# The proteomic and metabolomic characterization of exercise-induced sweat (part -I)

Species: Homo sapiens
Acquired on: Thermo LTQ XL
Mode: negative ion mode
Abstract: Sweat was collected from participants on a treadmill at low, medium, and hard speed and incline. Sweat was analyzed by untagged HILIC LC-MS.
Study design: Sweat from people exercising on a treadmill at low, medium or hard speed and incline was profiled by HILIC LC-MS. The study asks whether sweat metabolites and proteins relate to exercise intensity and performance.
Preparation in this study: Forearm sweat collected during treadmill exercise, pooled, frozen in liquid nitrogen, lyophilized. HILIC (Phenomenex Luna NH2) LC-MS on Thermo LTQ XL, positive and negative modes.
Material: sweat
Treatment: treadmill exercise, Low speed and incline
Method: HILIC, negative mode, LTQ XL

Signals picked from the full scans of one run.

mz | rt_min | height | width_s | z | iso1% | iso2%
257.071 | 0.03 | 2.7e4 | 2 | - | - | -
128.960 | 0.06 | 2.5e4 | 2 | - | - | -
257.069 | 0.07 | 3.5e4 | 12 | - | - | -
186.826 | 0.07 | 2.3e4 | 2 | - | - | -
128.960 | 0.19 | 3.4e4 | 3 | - | - | -
128.960 | 0.26 | 3.9e4 | 3 | - | - | -
193.054 | 0.29 | 2.0e4 | 1 | - | - | -
128.960 | 0.32 | 3.0e4 | 3 | - | - | -
257.070 | 0.32 | 3.8e4 | 9 | - | - | -
193.054 | 0.35 | 2.1e4 | 3 | - | - | -
100.961 | 0.36 | 4.0e4 | 15 | - | - | -
193.054 | 0.43 | 2.6e4 | 1 | - | - | -
100.961 | 0.50 | 4.1e4 | 4 | - | - | -
128.960 | 0.51 | 3.2e4 | 6 | - | - | -
257.069 | 0.52 | 3.4e4 | 4 | - | - | -
309.176 | 0.55 | 3.1e4 | 1 | - | - | -
293.179 | 0.56 | 8.8e4 | 2 | - | - | -
265.148 | 0.56 | 1.5e6 | 2 | 1 | 12 | -
267.141 | 0.56 | 6.1e4 | 1 | - | - | -
186.829 | 0.56 | 2.8e4 | 2 | - | - | -
187.042 | 0.57 | 1.8e6 | 3 | 1 | 7 | -
186.046 | 0.57 | 4.7e5 | 3 | - | - | -
325.184 | 0.60 | 7.9e4 | 1 | - | - | -
293.176 | 0.60 | 5.8e4 | 1 | - | - | -
311.169 | 0.60 | 1.3e5 | 2 | - | - | -
297.153 | 0.61 | 9.7e4 | 1 | - | - | -
257.070 | 0.61 | 3.5e4 | 3 | - | - | -
391.234 | 0.62 | 8.4e4 | 1 | - | - | -
329.233 | 0.62 | 3.8e4 | 1 | - | - | -
184.073 | 0.63 | 1.3e5 | 1 | - | - | -
186.805 | 0.64 | 3.0e4 | 3 | - | - | -
187.098 | 0.65 | 8.0e4 | 1 | - | - | -
110.976 | 0.66 | 1.2e6 | 3 | - | - | -
112.972 | 0.66 | 4.9e4 | 3 | - | - | -
180.034 | 0.66 | 3.4e4 | 1 | - | - | -
244.941 | 0.66 | 2.8e4 | 1 | - | - | -
267.120 | 0.67 | 5.4e4 | 3 | - | - | -
115.004 | 0.67 | 5.5e4 | 3 | - | - | -
195.953 | 0.68 | 5.4e4 | 3 | - | - | -
186.796 | 0.68 | 2.5e4 | 2 | - | - | -
